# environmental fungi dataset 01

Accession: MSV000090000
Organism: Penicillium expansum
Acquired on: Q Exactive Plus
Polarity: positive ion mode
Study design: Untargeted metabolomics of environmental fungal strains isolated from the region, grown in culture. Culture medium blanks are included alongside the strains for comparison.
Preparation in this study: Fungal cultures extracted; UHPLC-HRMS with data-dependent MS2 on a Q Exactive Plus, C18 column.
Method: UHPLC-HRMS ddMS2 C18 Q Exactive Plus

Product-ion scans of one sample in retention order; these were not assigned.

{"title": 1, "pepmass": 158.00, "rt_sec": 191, "peaks": {"78.9977": 160, "97.0082": 486, "106.9924": 281, "125.0028": 999, "139.0183": 38, "148.0186": 32, "158.0031": 31}}

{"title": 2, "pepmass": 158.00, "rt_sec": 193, "peaks": {"78.9977": 169, "97.0081": 492, "106.9924": 292, "125.0028": 999, "139.0181": 36, "148.0185": 30, "158.0027": 28}}

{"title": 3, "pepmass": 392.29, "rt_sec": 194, "peaks": {"57.0708": 112, "71.0863": 210, "121.0285": 22, "149.0234": 999, "150.0268": 476, "167.0340": 141, "168.0376": 63, "324.1384": 21, "375.2464": 24}}

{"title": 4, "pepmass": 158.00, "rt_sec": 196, "peaks": {"78.9977": 153, "97.0081": 495, "102.0919": 21, "106.9924": 282, "125.0027": 999, "139.0182": 37, "148.0185": 37, "158.0031": 28}}

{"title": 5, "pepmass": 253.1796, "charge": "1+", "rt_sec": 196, "peaks": {"55.0551": 22, "67.0550": 33, "69.0342": 52, "69.0705": 53, "81.0705": 62, "83.0498": 35, "83.0860": 27, "93.0704": 30, "95.0860": 79, "105.0703": 33, "107.0860": 27, "109.1016": 69, "119.0857": 37, "121.1015": 26, "123.1170": 84, "133.1012": 55, "137.0961": 64, "151.1115": 49, "165.0912": 36, "175.1482": 25, "179.1066": 999, "189.1640": 49, "207.1743": 226, "217.1587": 36, "235.1692": 192, "253.1798": 197}}

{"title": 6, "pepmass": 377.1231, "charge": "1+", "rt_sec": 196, "peaks": {"55.0187": 23, "66.0249": 26, "66.0287": 13, "85.0292": 71, "91.0549": 22, "93.0705": 18, "97.0288": 23, "105.0703": 23, "111.0446": 10, "127.0392": 250, "131.0856": 29, "137.0597": 37, "139.0391": 451, "149.0961": 25, "159.0806": 11, "165.0905": 40, "173.0961": 10, "175.0751": 32, "177.0908": 46, "189.0551": 9, "189.0913": 25, "193.0860": 312, "205.0860": 275, "228.0780": 31, "241.0498": 21, "243.1020": 29, "247.0962": 173, "261.0399": 11, "271.0966": 170, "271.1242": 9, "273.0740": 11, "289.1071": 435, "291.0864": 370, "331.1177": 289, "377.1232": 999}}

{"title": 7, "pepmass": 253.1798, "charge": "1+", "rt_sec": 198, "peaks": {"55.0551": 28, "67.0551": 33, "69.0344": 57, "69.0707": 47, "81.0706": 74, "83.0498": 30, "83.0861": 27, "93.0703": 32, "95.0862": 71, "105.0704": 28, "107.0862": 44, "109.1016": 73, "119.0859": 44, "121.1014": 24, "123.0808": 20, "123.1170": 79, "133.1013": 43, "137.0963": 80, "147.1169": 21, "151.1121": 34, "165.0909": 35, "175.1482": 27, "179.1068": 999, "189.1636": 49, "207.1745": 231, "217.1594": 36, "235.1693": 215, "253.1802": 178}}

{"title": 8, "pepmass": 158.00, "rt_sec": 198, "peaks": {"57.0707": 114, "78.9977": 158, "97.0081": 470, "102.0918": 333, "106.9924": 287, "125.0028": 999, "139.0181": 41, "148.0187": 31, "158.0032": 21}}

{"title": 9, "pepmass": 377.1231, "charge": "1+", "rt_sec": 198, "peaks": {"55.0187": 16, "65.8925": 16, "65.8963": 56, "79.0546": 13, "85.0291": 82, "91.0547": 31, "93.0704": 15, "95.0494": 11, "97.0288": 15, "105.0701": 12, "111.0442": 11, "119.0858": 17, "121.0648": 14, "127.0391": 227, "131.0859": 14, "137.0595": 50, "139.0391": 422, "149.0963": 14, "165.0910": 30, "173.0961": 17, "175.0758": 42, "177.0912": 42, "189.0912": 31, "193.0860": 319, "205.0859": 266, "228.0781": 43, "241.0506": 14, "243.1016": 39, "247.0961": 161, "271.0966": 205, "273.0755": 12, "289.1070": 423, "291.0862": 398, "331.1176": 301, "359.2214": 10, "377.1230": 999}}

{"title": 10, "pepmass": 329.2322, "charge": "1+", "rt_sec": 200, "peaks": {"55.0187": 58, "55.0551": 85, "65.9440": 89, "67.0551": 149, "69.0707": 249, "79.0549": 63, "81.0707": 161, "83.0862": 158, "85.0654": 40, "91.0547": 101, "93.0704": 230, "95.0861": 55, "97.0654": 38, "99.0812": 64, "105.0704": 67, "107.0859": 51, "111.0809": 160, "119.0859": 50, "121.1016": 57, "129.0912": 999, "131.0858": 34, "135.1173": 43, "145.1010": 44, "147.1168": 108, "149.0966": 51, "159.1170": 45, "163.1123": 46, "165.1275": 89, "183.1380": 80, "257.1900": 38, "275.2009": 200, "293.2112": 486}}

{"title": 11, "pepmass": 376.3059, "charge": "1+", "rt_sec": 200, "peaks": {"81.0703": 267, "95.0864": 60, "99.0810": 87, "107.0859": 59, "123.1169": 59, "133.9089": 65, "147.1168": 520, "151.1109": 120, "165.1273": 666, "183.1381": 881, "219.0966": 50, "259.2047": 67, "261.8968": 59, "277.2169": 735, "282.8257": 56, "295.2273": 673, "313.2373": 999, "376.3070": 281}}

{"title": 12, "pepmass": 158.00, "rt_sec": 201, "peaks": {"57.0707": 43, "78.9977": 159, "97.0082": 494, "102.0918": 145, "106.9924": 269, "125.0028": 999, "139.0182": 42, "148.0184": 32, "158.0030": 35}}

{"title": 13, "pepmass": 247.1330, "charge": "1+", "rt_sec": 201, "peaks": {"67.0551": 67, "79.0550": 105, "81.0706": 337, "91.0548": 230, "93.0705": 275, "95.0498": 76, "105.0705": 132, "107.0861": 55, "109.0652": 60, "117.0703": 109, "119.0860": 81, "121.0652": 618, "129.0700": 40, "131.0858": 250, "133.0650": 64, "133.1018": 36, "135.0807": 44, "141.0702": 31, "145.0650": 48, "145.1011": 133, "155.0856": 73, "159.0808": 98, "159.1170": 78, "173.0962": 44, "173.1326": 377, "183.1169": 103, "187.1481": 73, "201.1276": 999, "229.1227": 202, "229.1599": 33, "247.1331": 119}}

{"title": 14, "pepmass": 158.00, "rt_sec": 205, "peaks": {"57.0708": 29, "78.9978": 153, "97.0082": 500, "102.0919": 75, "106.9925": 266, "125.0028": 999, "139.0184": 42, "148.0184": 39, "158.0033": 22}}

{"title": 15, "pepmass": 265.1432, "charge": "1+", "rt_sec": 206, "peaks": {"67.0550": 21, "69.0343": 65, "71.0499": 22, "79.0550": 172, "81.0706": 47, "87.0447": 212, "91.0548": 243, "93.0705": 65, "95.0496": 33, "99.0445": 36, "105.0704": 152, "107.0497": 24, "107.0860": 347, "109.0653": 104, "109.1018": 20, "113.0602": 68, "115.0394": 189, "115.0544": 48, "117.0703": 142, "127.0756": 26, "131.0858": 132, "133.1014": 64, "135.0806": 587, "143.0858": 22, "145.1014": 21, "147.0808": 34, "153.0911": 26, "155.0857": 49, "159.0809": 29, "159.1171": 23, "173.0959": 22, "183.1167": 27, "201.1274": 37, "219.1382": 22, "247.1328": 67, "265.1436": 999}}

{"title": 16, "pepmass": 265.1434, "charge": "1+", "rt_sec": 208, "peaks": {"67.0550": 24, "69.0342": 57, "71.0500": 20, "79.0550": 152, "81.0705": 33, "87.0447": 204, "91.0549": 225, "93.0704": 70, "95.0497": 32, "99.0446": 37, "105.0705": 151, "107.0495": 20, "107.0861": 341, "109.0653": 93, "113.0602": 70, "115.0394": 207, "115.0542": 40, "117.0702": 134, "127.0755": 20, "129.0702": 19, "131.0857": 110, "133.1014": 74, "135.0807": 582, "145.1011": 18, "147.0809": 21, "153.0914": 20, "155.0856": 55, "159.0810": 30, "159.1171": 24, "173.0964": 21, "183.1172": 31, "201.1279": 50, "219.1378": 23, "229.1224": 26, "247.1331": 68, "265.1437": 999}}

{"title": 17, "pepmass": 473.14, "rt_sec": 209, "peaks": {"65.0394": 48, "121.0288": 70, "149.0236": 841, "175.0398": 45, "193.0497": 281, "341.0653": 84, "359.0769": 73, "385.0923": 209, "429.1184": 235, "473.1447": 999}}

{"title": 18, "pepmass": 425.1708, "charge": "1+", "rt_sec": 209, "peaks": {"70.0660": 999, "121.0653": 103, "131.0497": 61, "149.0601": 26, "163.0755": 162, "191.0709": 99, "260.1286": 382, "288.1232": 430, "365.1503": 26, "425.1682": 61}}

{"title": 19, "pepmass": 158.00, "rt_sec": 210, "peaks": {"78.9978": 150, "97.0082": 504, "102.0920": 40, "106.9925": 302, "125.0028": 999, "139.0183": 46, "148.0187": 34, "158.0030": 31}}

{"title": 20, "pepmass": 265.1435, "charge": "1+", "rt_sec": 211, "peaks": {"67.0550": 33, "69.0343": 79, "71.0499": 17, "79.0549": 167, "81.0703": 39, "87.0447": 198, "91.0549": 253, "93.0702": 52, "95.0497": 44, "95.0861": 14, "99.0445": 45, "105.0703": 175, "107.0492": 13, "107.0860": 312, "109.0653": 114, "109.1016": 15, "113.0601": 57, "115.0394": 202, "115.0543": 39, "117.0704": 142, "127.0760": 30, "131.0857": 102, "133.1012": 76, "135.0806": 625, "139.0752": 14, "147.0807": 15, "153.0907": 35, "155.0858": 53, "159.0807": 41, "173.0964": 18, "183.1169": 37, "201.1275": 53, "219.1387": 33, "229.1229": 18, "247.1331": 73, "265.1436": 999}}

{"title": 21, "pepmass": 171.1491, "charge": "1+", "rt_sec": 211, "peaks": {"53.9398": 15, "55.0551": 123, "69.0707": 71, "72.0452": 541, "83.0863": 155, "89.0716": 616, "93.0704": 13, "97.0081": 58, "97.0653": 13, "120.0241": 16, "121.9506": 13, "126.9558": 43, "128.9510": 13, "130.0082": 26, "144.9660": 34, "147.9642": 12, "148.0185": 49, "153.1262": 20, "171.1494": 999}}

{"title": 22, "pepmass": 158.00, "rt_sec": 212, "peaks": {"78.9977": 160, "97.0082": 499, "102.0919": 34, "106.9924": 292, "125.0028": 999, "139.0182": 43, "148.0184": 36, "158.0033": 29}}

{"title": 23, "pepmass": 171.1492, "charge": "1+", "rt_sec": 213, "peaks": {"53.9398": 15, "55.0552": 104, "69.0706": 43, "72.0452": 561, "83.0862": 156, "88.9531": 28, "89.0716": 595, "93.0581": 15, "97.0082": 82, "97.0649": 13, "107.0857": 14, "120.0238": 29, "126.9557": 49, "128.0622": 12, "130.0081": 37, "135.1169": 14, "144.9662": 41, "147.9641": 13, "148.0188": 60, "171.1493": 999}}

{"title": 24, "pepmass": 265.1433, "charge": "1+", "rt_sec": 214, "peaks": {"55.0551": 15, "65.0394": 16, "67.0549": 56, "69.0344": 63, "71.0499": 15, "79.0549": 153, "81.0705": 76, "87.0447": 243, "91.0549": 211, "93.0706": 81, "95.0497": 45, "95.0858": 18, "99.0444": 55, "105.0704": 183, "107.0860": 343, "109.0654": 103, "113.0603": 59, "115.0394": 202, "115.0545": 47, "117.0704": 131, "123.1174": 15, "127.0753": 17, "129.0546": 48, "131.0859": 119, "133.1012": 58, "135.0806": 601, "145.1013": 32, "155.0856": 52, "159.0805": 52, "159.1169": 15, "173.0962": 18, "183.1165": 17, "201.1274": 49, "229.1223": 19, "247.1335": 51, "265.1436": 999}}

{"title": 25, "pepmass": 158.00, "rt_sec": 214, "peaks": {"78.9978": 154, "97.0082": 489, "102.0919": 34, "106.9924": 273, "125.0028": 999, "139.0182": 43, "148.0186": 36, "158.0031": 26}}

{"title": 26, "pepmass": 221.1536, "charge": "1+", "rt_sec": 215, "peaks": {"55.0551": 72, "57.0707": 48, "67.0550": 91, "69.0708": 58, "71.0862": 41, "79.0550": 249, "81.0705": 154, "83.0861": 41, "91.0546": 481, "93.0705": 180, "95.0862": 100, "105.0704": 929, "107.0496": 64, "107.0859": 126, "109.0651": 53, "117.0701": 60, "119.0859": 613, "121.0650": 85, "121.1014": 69, "129.0703": 62, "133.0649": 161, "133.1013": 228, "143.0858": 43, "147.0806": 174, "147.1170": 103, "151.0754": 125, "159.1171": 126, "161.0963": 101, "161.1326": 999, "165.0910": 129, "175.1481": 164, "179.1063": 70, "185.1324": 147, "203.1433": 306, "203.1788": 56, "221.1538": 567}}

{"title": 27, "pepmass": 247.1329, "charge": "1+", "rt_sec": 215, "peaks": {"65.0393": 41, "69.0343": 238, "79.0549": 493, "87.0448": 83, "91.0548": 597, "93.0705": 235, "95.0497": 68, "99.0446": 64, "105.0704": 277, "107.0497": 55, "107.0860": 999, "109.0652": 114, "113.0600": 43, "115.0393": 113, "115.0546": 87, "117.0703": 180, "121.1016": 49, "129.0701": 48, "131.0857": 193, "133.0651": 41, "133.1012": 107, "135.0806": 942, "141.0699": 95, "143.0861": 38, "145.1013": 57, "149.0962": 95, "155.0854": 101, "159.0804": 117, "169.1008": 51, "173.0963": 89, "183.1171": 109, "201.1275": 169, "211.1121": 67, "219.1381": 135, "229.1224": 246, "247.1330": 395}}

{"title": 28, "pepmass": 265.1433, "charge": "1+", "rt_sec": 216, "peaks": {"67.0551": 26, "69.0343": 62, "79.0550": 169, "81.0707": 41, "87.0447": 228, "91.0548": 242, "93.0704": 68, "95.0497": 36, "99.0446": 40, "105.0704": 170, "107.0496": 27, "107.0860": 355, "109.0652": 102, "113.0602": 60, "115.0394": 213, "115.0545": 41, "117.0702": 151, "123.0808": 23, "127.0757": 34, "131.0857": 128, "133.1013": 61, "135.0806": 619, "147.0807": 23, "149.0961": 19, "153.0908": 20, "155.0856": 56, "159.0806": 32, "159.1172": 22, "173.0958": 29, "173.1324": 20, "183.1166": 19, "201.1276": 44, "219.1388": 21, "229.1218": 19, "247.1328": 60, "265.1436": 999}}

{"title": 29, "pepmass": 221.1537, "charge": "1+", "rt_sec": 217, "peaks": {"55.0552": 71, "67.0551": 88, "69.0707": 59, "79.0550": 185, "81.0707": 145, "83.0862": 51, "91.0547": 448, "93.0705": 182, "95.0862": 106, "105.0704": 782, "107.0861": 129, "109.0653": 50, "109.1015": 44, "117.0701": 77, "119.0859": 523, "121.0653": 74, "121.1014": 90, "129.0699": 64, "131.0852": 52, "133.0650": 120, "133.1013": 229, "143.0858": 46, "147.0806": 213, "147.1171": 119, "151.0754": 120, "159.1170": 139, "161.0968": 117, "161.1326": 999, "165.0913": 128, "175.1117": 45, "175.1481": 158, "179.1067": 46, "185.1326": 99, "203.1434": 288, "203.1799": 83, "221.1539": 550}}

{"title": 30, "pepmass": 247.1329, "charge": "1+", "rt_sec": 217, "peaks": {"65.0393": 33, "69.0343": 259, "71.0499": 40, "79.0550": 452, "87.0447": 80, "91.0549": 556, "93.0705": 228, "95.0498": 51, "99.0446": 69, "105.0704": 261, "107.0495": 60, "107.0861": 999, "109.0653": 109, "113.0601": 48, "115.0394": 144, "115.0546": 109, "117.0702": 205, "121.1017": 52, "129.0701": 49, "131.0858": 199, "133.0652": 48, "133.1014": 118, "135.0806": 971, "141.0698": 93, "145.1015": 59, "149.0962": 100, "155.0855": 91, "159.0806": 121, "169.1016": 48, "173.0963": 94, "183.1174": 92, "201.1277": 170, "211.1117": 68, "219.1381": 136, "229.1225": 246, "247.1330": 404}}

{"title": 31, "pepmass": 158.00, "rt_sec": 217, "peaks": {"78.9978": 145, "97.0082": 474, "102.0919": 28, "106.9924": 282, "125.0028": 999, "139.0185": 42, "148.0186": 29, "158.0031": 26}}

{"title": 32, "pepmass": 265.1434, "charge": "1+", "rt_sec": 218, "peaks": {"69.0343": 49, "79.0550": 165, "81.0707": 46, "87.0448": 201, "91.0549": 232, "93.0706": 63, "95.0499": 43, "99.0446": 38, "105.0704": 152, "107.0496": 30, "107.0861": 322, "109.0653": 88, "113.0604": 53, "115.0395": 205, "115.0544": 35, "117.0703": 142, "123.0808": 20, "127.0756": 33, "129.0700": 23, "131.0858": 130, "133.1013": 70, "135.0807": 590, "143.0858": 25, "145.1013": 23, "147.0806": 27, "153.0911": 20, "155.0860": 45, "159.0805": 36, "159.1169": 32, "173.0966": 25, "183.1169": 19, "201.1276": 55, "219.1386": 25, "229.1230": 24, "247.1325": 55, "265.1438": 999}}

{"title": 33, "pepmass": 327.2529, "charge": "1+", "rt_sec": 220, "peaks": {"55.0552": 101, "57.0343": 39, "61.0294": 129, "67.0550": 375, "69.0707": 216, "71.0500": 277, "71.0863": 230, "79.0550": 71, "81.0706": 171, "83.0863": 161, "93.0703": 164, "95.0862": 842, "97.1016": 33, "99.0809": 292, "105.0701": 42, "111.0806": 60, "113.0966": 64, "119.0866": 40, "121.1014": 56, "123.1171": 31, "139.1121": 44, "141.1276": 38, "145.1224": 999, "147.1169": 34, "151.1118": 373, "161.1328": 174, "163.1119": 249, "165.1277": 60, "179.1435": 63, "187.9480": 30, "241.1941": 45, "259.2068": 169, "277.2164": 661, "295.2273": 146, "309.2063": 34, "309.2424": 129}}

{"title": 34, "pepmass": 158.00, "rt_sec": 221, "peaks": {"78.9978": 158, "97.0082": 485, "102.0919": 27, "106.9925": 281, "125.0028": 999, "139.0184": 37, "148.0186": 38, "158.0031": 25}}

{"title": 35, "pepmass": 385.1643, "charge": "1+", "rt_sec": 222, "peaks": {"269.1169": 17, "309.1123": 307, "323.1271": 43, "339.1593": 626, "385.1646": 999}}

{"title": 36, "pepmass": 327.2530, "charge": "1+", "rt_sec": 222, "peaks": {"55.0551": 377, "57.0706": 130, "67.0551": 552, "69.0707": 287, "71.0499": 252, "71.0862": 86, "79.0550": 349, "81.0706": 740, "83.0862": 566, "91.0547": 301, "93.0704": 415, "95.0861": 844, "99.0811": 183, "105.0704": 366, "107.0858": 226, "109.1017": 68, "113.0966": 248, "115.1122": 337, "119.0858": 284, "121.1015": 370, "123.1170": 254, "133.1011": 72, "145.1013": 160, "145.1224": 382, "147.1170": 774, "149.0973": 75, "151.1122": 147, "161.1326": 316, "163.1117": 166, "165.1274": 999, "183.1386": 341, "241.1953": 208, "259.2070": 298, "277.2163": 849, "295.2268": 72, "309.2435": 772}}

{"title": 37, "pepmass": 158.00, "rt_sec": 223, "peaks": {"65.9019": 21, "78.9978": 145, "97.0082": 500, "102.0919": 27, "106.9925": 290, "125.0028": 999, "139.0183": 38, "148.0187": 37, "158.0032": 34}}

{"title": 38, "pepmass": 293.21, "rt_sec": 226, "peaks": {"55.0552": 169, "57.0707": 241, "67.0550": 287, "69.0707": 147, "71.0863": 509, "79.0550": 580, "81.0342": 124, "81.0706": 261, "83.0862": 199, "91.0549": 299, "93.0705": 500, "95.0498": 222, "95.0860": 223, "99.0810": 451, "105.0703": 213, "107.0861": 76, "109.1017": 84, "111.0810": 94, "117.0699": 130, "119.0859": 172, "121.1015": 886, "131.0857": 112, "133.1013": 195, "141.0913": 94, "145.1014": 76, "147.1173": 93, "149.1327": 189, "151.1120": 779, "159.1169": 296, "161.0963": 350, "175.0970": 117, "177.1275": 902, "233.1542": 73, "257.1906": 216, "275.2008": 913, "293.2110": 999}}

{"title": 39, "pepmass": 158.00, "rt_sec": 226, "peaks": {"78.9977": 146, "97.0082": 475, "102.0919": 26, "106.9924": 284, "125.0028": 999, "139.0182": 45, "148.0185": 34, "158.0029": 28}}

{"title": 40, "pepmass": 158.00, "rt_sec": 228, "peaks": {"78.9978": 145, "97.0082": 519, "102.0918": 32, "106.9924": 317, "125.0028": 999, "139.0182": 37, "148.0188": 40}}
